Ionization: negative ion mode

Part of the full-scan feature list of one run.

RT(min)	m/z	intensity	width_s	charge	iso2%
38.49	645.279	4.4e3	18	-	-
38.49	947.287	3.7e3	14	1	-
38.49	1331.658	3.5e3	14	-	-
38.49	711.330	2.6e3	9	-	-
38.49	945.271	2.4e3	23	-	-
38.53	1048.539	2.7e4	14	1	17
38.53	676.185	3.9e3	14	2	-
38.53	721.332	3.7e3	14	1	-
38.53	1116.527	3.0e3	12	1	-
38.57	519.116	3.9e3	19	-	-
38.57	219.966	3.1e3	154	-	-
38.57	613.299	2.3e3	8	-	-
38.62	659.305	9.4e3	12	2	-
38.62	1227.608	6.4e3	12	1	-
38.62	1273.614	5.0e3	12	1	-
38.62	724.317	2.8e3	10	2	-
38.62	1319.658	2.1e3	275	-	-
38.66	1039.465	1.6e4	12	1	18
38.66	394.108	9.7e3	661	-	-
38.70	757.201	6.7e3	17	1	-
38.70	264.968	4.1e3	292	-	-
38.70	695.222	3.9e3	17	1	-
38.74	551.158	1.0e4	17	1	-
38.74	943.218	7.5e3	17	1	-
38.74	414.613	4.4e3	17	2	-
38.74	1049.195	3.9e3	17	1	55
38.74	587.283	2.7e3	9	-	-
38.74	1129.570	2.1e3	15	-	-
38.77	1092.566	4.9e3	15	1	-
38.77	897.212	3.7e3	12	-	-
38.77	865.201	3.6e3	15	1	29
38.77	549.192	3.5e3	20	-	-
38.77	417.094	2.6e3	267	-	-
38.82	286.950	1.3e4	662	-	-
38.82	863.360	5.5e3	17	1	-
38.82	1243.605	3.4e3	12	1	-
38.82	837.382	2.2e3	17	1	-
38.82	416.908	2.2e3	254	-	-
38.86	493.230	2.8e3	15	-	-
38.86	1329.639	2.6e3	10	1	-
38.90	348.921	4.6e3	269	-	-
38.90	1331.654	2.9e3	13	-	-
38.90	403.104	2.2e3	22	-	-
38.94	691.264	1.0e4	18	1	-
38.94	675.269	6.3e3	15	1	-
38.94	894.348	6.0e3	13	2	-
38.94	931.458	3.1e3	10	1	-
38.94	266.965	3.0e3	283	-	-
38.99	947.286	2.0e4	13	1	13
38.99	576.174	7.6e3	15	1	-
38.99	919.291	4.7e3	15	1	-
38.99	1100.690	2.5e3	296	-	-
39.12	287.056	4.5e3	28	1	-
39.12	855.269	4.3e3	15	1	-
39.16	1255.568	3.8e3	16	1	-
39.20	777.321	2.6e4	18	1	9
39.20	597.163	9.5e3	21	1	-
39.20	1090.549	4.8e3	13	1	-
39.20	799.304	3.4e3	15	1	-
39.20	733.331	3.0e3	15	1	-
39.20	609.315	2.9e3	13	1	-
39.29	1257.583	1.3e4	13	1	24
39.29	651.289	4.6e3	13	2	-
39.29	660.313	4.1e3	10	1	-
39.29	821.197	2.1e3	15	-	-
39.37	519.115	5.1e3	23	1	-
39.42	499.126	9.6e3	28	1	-
39.42	905.276	4.5e3	15	1	-
39.42	1125.536	3.1e3	13	-	-
39.42	677.120	2.3e3	15	-	-
39.46	459.094	2.7e4	20	1	4
39.46	809.254	6.3e3	15	1	-
39.46	605.190	3.2e3	20	1	-
39.46	733.296	2.1e3	20	1	-
39.50	283.062	1.2e4	20	1	-
39.50	1048.539	6.8e3	13	1	18
39.50	735.347	4.6e3	15	1	-
39.50	527.082	4.2e3	20	1	-
39.54	1301.170	3.2e3	13	3	-
39.58	613.148	2.2e3	18	-	-
39.63	755.243	8.1e3	15	1	-
39.63	160.957	7.1e3	15	-	-
39.63	707.296	3.0e3	18	1	-
39.63	733.331	2.7e3	15	1	-
39.67	787.415	1.9e4	13	1	11
39.67	725.232	7.4e3	18	1	10
39.67	222.956	4.0e3	123	-	-
39.71	721.331	3.9e3	41	1	-
39.76	568.073	7.3e3	663	-	-
39.76	676.151	5.0e3	18	1	-
39.76	691.320	3.9e3	23	1	-
39.76	1150.573	2.7e3	10	1	-
39.84	739.342	3.1e3	16	1	-
39.88	523.241	1.0e4	16	1	-
39.88	477.235	3.5e3	16	1	-
39.88	511.219	2.9e3	16	-	-
39.88	658.209	2.4e3	18	1	-
39.93	354.937	3.8e3	267	-	-
39.93	1273.615	2.2e3	16	1	-
40.02	639.174	3.6e3	18	1	-
40.10	517.098	5.1e3	18	1	-
40.10	224.555	2.8e3	15	-	-
40.10	669.080	2.3e3	15	-	-
40.19	967.518	7.3e3	12	1	-
40.23	971.324	1.6e4	15	1	17
40.23	1160.553	9.7e3	12	1	20
40.23	537.293	9.7e3	17	1	-
40.23	1082.536	2.9e3	12	1	55
40.23	1266.530	2.8e3	12	1	87
40.23	1028.351	2.3e3	17	1	-
40.23	1046.559	2.3e3	12	1	-
40.35	907.292	5.4e3	12	1	-
40.39	701.306	4.6e3	14	1	-
40.39	871.235	2.2e3	17	-	-
40.43	541.098	4.5e3	19	1	-
40.43	739.087	2.3e3	21	1	61
40.43	641.190	2.2e3	38	1	-
40.47	475.126	2.0e4	21	1	-
40.47	587.104	1.0e4	21	1	-
40.47	271.062	4.7e3	26	1	-
40.47	259.558	4.0e3	21	2	-
40.47	821.349	4.0e3	14	1	-
40.47	493.303	3.3e3	29	1	-
40.47	761.070	2.1e3	21	-	-
40.50	923.249	2.3e4	13	1	16
40.50	845.232	1.1e4	13	1	34
40.50	939.215	4.2e3	13	1	-
40.50	553.137	3.7e3	14	1	-
40.50	1158.370	3.4e3	16	1	-
40.50	889.182	2.9e3	14	-	-
40.50	891.182	2.5e3	13	1	-
40.54	404.628	1.6e4	13	2	-
40.54	877.243	1.4e4	16	1	12
40.54	1029.227	1.3e4	13	1	72
40.54	499.256	9.2e3	23	1	-
40.54	269.754	7.9e3	13	3	-
40.54	453.251	4.4e3	26	1	-
40.54	567.244	2.3e3	21	-	-
40.58	967.518	1.2e4	12	1	13
40.58	605.190	4.3e3	19	1	-
40.58	921.511	2.6e3	9	1	-
40.58	673.221	2.2e3	23	1	51
40.66	775.306	2.3e3	22	1	-
40.70	777.322	5.5e3	17	1	-
40.70	931.292	4.6e3	15	1	-
40.74	531.182	2.0e4	18	1	5
40.74	578.278	8.0e3	13	2	-
40.74	1111.561	5.0e3	10	1	-
40.83	464.909	2.7e3	266	-	-
40.87	416.091	1.3e4	315	-	-
40.92	668.187	6.4e3	24	2	-
40.96	611.142	2.3e4	24	1	7
40.96	498.051	3.3e3	21	1	-
41.09	491.287	2.6e3	13	-	-
41.14	775.248	8.2e3	16	1	-
41.14	350.918	2.7e3	277	-	-
41.14	561.193	2.2e3	16	-	-
41.18	403.104	7.8e3	16	1	-
41.18	1141.607	3.3e3	11	1	-
41.18	449.110	2.6e3	16	1	-
41.18	519.115	2.4e3	24	-	-
41.27	676.152	2.5e3	24	-	-
41.32	484.078	3.5e3	304	1	-
41.32	440.929	3.3e3	292	-	-
41.32	605.190	2.4e3	19	-	-
41.36	655.232	1.2e4	37	1	8
41.36	701.238	7.1e3	64	1	11
41.41	981.532	3.9e3	13	-	-
41.41	497.110	2.5e3	19	-	-
41.49	951.223	4.0e3	18	1	-
41.54	491.287	2.7e3	16	-	-
41.58	871.308	2.1e3	16	1	-
41.67	989.450	1.1e4	13	1	15
41.67	943.443	2.6e3	16	1	-
41.75	701.305	3.1e3	16	-	-
41.75	478.061	2.4e3	276	-	-
41.80	288.947	8.8e3	300	-	-
41.84	821.327	9.9e3	16	1	-
41.84	611.142	3.5e3	21	1	-
41.88	529.267	2.0e4	18	1	4
41.88	1148.519	4.5e3	13	1	23
41.88	805.333	4.0e3	18	1	39
41.88	356.935	2.8e3	254	-	-
41.88	597.254	2.5e3	16	-	-
42.05	263.129	4.4e3	18	-	-
42.18	485.240	4.9e3	18	1	-
42.22	1138.571	2.6e3	13	1	-
42.31	777.321	4.3e3	15	1	-
42.31	412.105	2.6e3	22	-	-
42.35	312.124	2.5e4	19	1	-
42.35	445.245	2.6e3	12	-	-
42.35	426.118	2.2e3	17	-	-
42.35	661.236	2.2e3	17	1	-
42.38	358.130	6.8e3	19	1	-
42.38	675.325	3.0e3	14	1	-
42.38	532.095	2.6e3	19	1	74
42.42	269.046	1.1e4	16	1	-
42.42	658.209	7.0e3	31	1	-
42.42	605.189	4.8e3	16	1	-
42.53	304.113	3.3e3	304	-	-
42.57	491.287	7.3e3	15	1	-
42.57	1162.535	3.3e3	12	1	-
42.57	862.848	2.8e3	11	-	-
42.57	670.007	2.6e3	8	-	-
42.60	162.954	6.0e3	190	-	-
42.60	1007.511	2.7e3	11	-	-
42.60	1087.335	2.1e3	25	1	-
42.63	821.328	8.5e3	15	1	-
42.63	735.113	3.3e3	21	-	-
42.63	639.175	2.9e3	17	-	-
42.63	383.057	2.5e3	12	-	-
42.63	169.290	2.4e3	11	-	-
42.66	805.334	1.0e4	12	1	-
42.66	867.334	8.3e3	16	1	-
42.66	757.079	4.4e3	19	1	109
42.66	721.117	4.3e3	21	-	-
42.66	851.339	4.1e3	10	-	-
42.69	160.957	9.7e3	192	-	-
42.69	767.124	7.9e3	21	1	-
42.69	372.066	5.5e3	23	-	-
42.69	753.239	4.8e3	20	2	-
42.69	645.272	2.5e3	19	-	-
42.69	921.104	2.3e3	19	-	-
42.72	257.561	7.9e3	19	-	-
42.72	791.148	7.1e3	19	1	-
42.72	677.109	4.6e3	19	1	-
42.72	1016.237	4.4e3	14	2	-
42.72	691.133	3.9e3	21	1	-
42.72	169.290	3.9e3	10	-	-
42.72	807.114	3.9e3	19	-	-
42.72	730.065	3.6e3	21	1	-
42.72	257.056	2.3e3	21	-	-
42.72	775.122	2.3e3	8	-	-
42.72	1051.294	2.1e3	260	-	-
42.74	353.088	2.6e4	21	1	-
42.74	713.130	1.9e4	21	1	31
42.74	688.144	1.8e4	15	2	-
42.74	897.125	1.7e4	19	1	66
42.74	1026.266	1.3e4	19	1	23
42.74	349.063	1.1e4	23	2	-
42.74	537.103	1.0e4	23	1	-
42.74	360.054	4.3e3	10	-	-
42.74	171.708	3.3e3	19	-	-
42.74	699.637	3.1e3	15	-	-
42.74	1027.728	3.0e3	8	-	-
42.74	161.024	2.7e3	10	-	-
42.77	338.072	1.6e4	23	-	-
42.77	675.137	8.8e3	21	1	-
42.77	207.060	7.9e3	301	-	-
42.77	677.181	7.7e3	19	-	-
42.77	335.078	6.9e3	23	-	-
42.77	677.198	3.8e3	21	1	-
42.77	719.130	2.8e3	17	-	-
42.77	919.108	2.8e3	19	-	-
42.77	221.963	2.2e3	326	-	-
42.80	677.086	2.5e3	17	-	-
42.83	709.142	3.8e3	16	-	-
42.83	663.135	2.4e3	16	-	-
42.89	1029.443	5.3e3	12	1	-
42.92	599.301	6.2e3	12	2	-
42.92	222.956	4.4e3	191	-	-
42.92	1373.606	2.9e3	10	1	-
42.99	675.323	1.4e4	13	1	-
42.99	668.185	4.1e3	15	-	-
42.99	785.293	2.9e3	15	-	-
42.99	831.298	2.3e3	17	-	-
43.03	519.245	3.3e3	17	-	-
43.03	495.260	2.9e3	13	-	-
43.03	631.222	2.3e3	11	-	-
43.06	563.234	1.6e4	15	1	-
43.06	539.250	8.2e3	15	1	-
43.06	833.361	4.7e3	658	-	-
43.06	577.286	4.4e3	19	-	-
43.06	1025.444	3.3e3	12	-	-
43.10	160.957	8.7e3	73	-	-
43.10	777.318	3.8e3	13	-	-
43.10	571.071	2.1e3	6	-	-
43.14	876.333	1.8e4	673	-	-
43.14	1042.643	2.5e3	73	-	-
43.17	835.358	3.2e3	359	-	-
43.17	1030.441	2.1e3	16	-	-
43.20	944.321	3.4e3	288	-	-
43.23	1454.607	2.5e4	8	3	-
43.23	1462.599	8.8e3	8	-	-
43.23	1462.944	7.2e3	9	-	-
43.23	1470.274	4.4e3	22	3	-
43.23	1041.639	3.6e3	30	-	-
43.23	597.152	2.9e3	20	-	-
43.23	1136.662	2.2e3	14	-	-
43.26	698.216	2.4e3	344	-	-
43.30	297.573	2.3e3	10	-	-
43.33	1073.350	1.0e4	14	-	-
43.33	1108.518	4.1e3	34	1	-
43.39	877.335	5.3e3	668	-	-
43.39	676.148	4.9e3	14	-	-
43.39	573.291	4.2e3	12	-	-
43.39	704.153	3.4e3	21	-	-
43.39	437.666	2.6e3	339	-	-
43.39	329.699	2.3e3	369	-	-
43.43	355.043	2.5e4	21	1	-
43.43	575.119	2.2e4	13	1	-
43.43	636.166	1.7e4	21	1	-
43.43	529.007	8.7e3	17	1	51
43.43	417.014	6.1e3	17	-	-
43.43	309.038	4.5e3	19	-	-
43.43	423.030	4.2e3	17	-	-
43.43	658.147	2.6e3	19	-	-
43.47	507.025	1.3e4	19	1	64
43.47	631.297	1.2e4	13	1	-
43.47	143.528	9.8e3	17	-	-
43.47	333.061	9.7e3	31	1	-
43.47	401.049	5.9e3	19	-	-
43.47	151.004	3.2e3	19	-	-
43.54	630.140	4.2e3	15	-	-
43.61	991.550	2.8e3	8	-	-
43.71	641.188	7.4e3	18	1	-
43.71	219.966	2.8e3	335	-	-
43.79	675.324	2.4e3	15	-	-
43.84	625.194	4.9e3	27	1	-
43.84	775.247	3.3e3	17	-	-
43.84	1275.631	2.7e3	10	-	-
43.88	989.447	2.5e3	13	-	-
43.96	301.072	6.7e3	35	1	-
43.96	1122.537	4.0e3	12	1	-
43.96	283.061	2.9e3	35	-	-
44.00	220.959	1.9e4	316	-	-
44.04	592.051	3.3e3	344	-	-
44.04	673.251	2.8e3	15	-	-
44.08	719.350	4.3e3	15	1	-
44.13	577.287	5.8e3	17	1	-
44.17	1193.600	4.1e3	12	1	-
44.17	619.298	2.6e3	10	-	-
44.17	865.372	2.3e3	12	-	-
44.21	1214.682	2.8e3	324	-	-
44.29	427.067	3.0e3	17	-	-
44.33	595.146	1.0e4	20	1	-
44.41	658.208	9.7e3	15	1	-
44.41	676.150	5.0e3	15	-	-
44.45	555.072	9.3e3	17	1	-
44.45	935.228	2.7e3	33	1	-
44.54	539.250	1.3e4	18	1	-
44.54	495.260	4.8e3	18	1	-
44.54	607.238	2.6e3	18	-	-
44.54	1193.601	2.1e3	18	-	-
44.62	1138.533	5.9e3	15	1	29
44.67	1029.443	6.1e3	10	1	-
44.67	981.234	2.7e3	25	1	-
44.75	464.908	2.8e3	335	-	-
44.75	438.932	2.6e3	353	-	-
44.80	827.395	8.8e3	13	1	10
44.80	781.389	2.5e3	11	-	-
44.84	1057.362	3.2e3	13	1	-
44.84	329.067	3.1e3	16	-	-
44.89	571.277	5.2e3	18	1	-
44.89	926.473	2.6e3	13	1	-
44.89	417.094	2.6e3	324	-	-
44.93	615.267	2.5e4	18	1	6
44.93	637.249	3.7e3	13	1	-
44.93	1049.294	3.4e3	646	-	-
44.97	160.957	8.1e3	114	-	-
44.97	1077.442	3.6e3	13	1	-
44.97	963.449	2.3e3	16	-	-
45.02	977.538	3.2e3	10	-	-
45.06	485.240	4.5e3	13	1	-
45.06	663.135	3.5e3	15	1	-
45.06	297.574	3.5e3	15	-	-
45.10	815.118	3.5e3	18	1	62
45.10	617.130	2.8e3	15	-	-
45.10	761.346	2.5e3	21	1	-
45.14	207.060	6.9e3	274	-	-
45.19	598.282	1.3e4	13	1	-
45.19	412.105	1.0e4	18	1	-
45.19	1257.620	3.9e3	13	1	22
45.23	283.062	2.6e3	24	-	-
45.28	301.036	6.6e3	19	1	-
45.28	571.241	5.3e3	16	1	-
45.41	718.336	6.2e3	13	2	-
45.41	1391.674	3.2e3	13	1	-
45.41	623.242	2.9e3	19	1	-
45.41	616.292	2.8e3	34	1	-
45.41	1345.667	2.5e3	11	-	-
45.54	827.393	1.1e4	13	1	9
45.54	781.387	3.1e3	13	-	-
45.58	977.536	4.8e3	13	1	-
45.58	979.550	3.1e3	10	-	-
45.63	935.227	6.1e3	15	1	-
45.63	717.299	4.8e3	15	1	-
45.93	162.954	5.1e3	60	-	-
45.97	658.209	2.5e3	13	1	-
46.02	1259.634	4.8e3	14	1	-
46.07	1138.533	7.1e3	14	1	27
46.07	761.342	2.6e3	16	1	-
46.24	659.294	4.9e3	15	1	-
46.28	623.241	4.0e3	20	1	-
46.28	527.251	2.7e3	13	-	-
46.28	669.245	2.3e3	18	-	-
46.36	160.957	8.0e3	172	-	-
46.36	697.214	5.4e3	661	-	-
46.36	1148.700	3.0e3	361	-	-
46.40	616.292	2.7e3	12	-	-
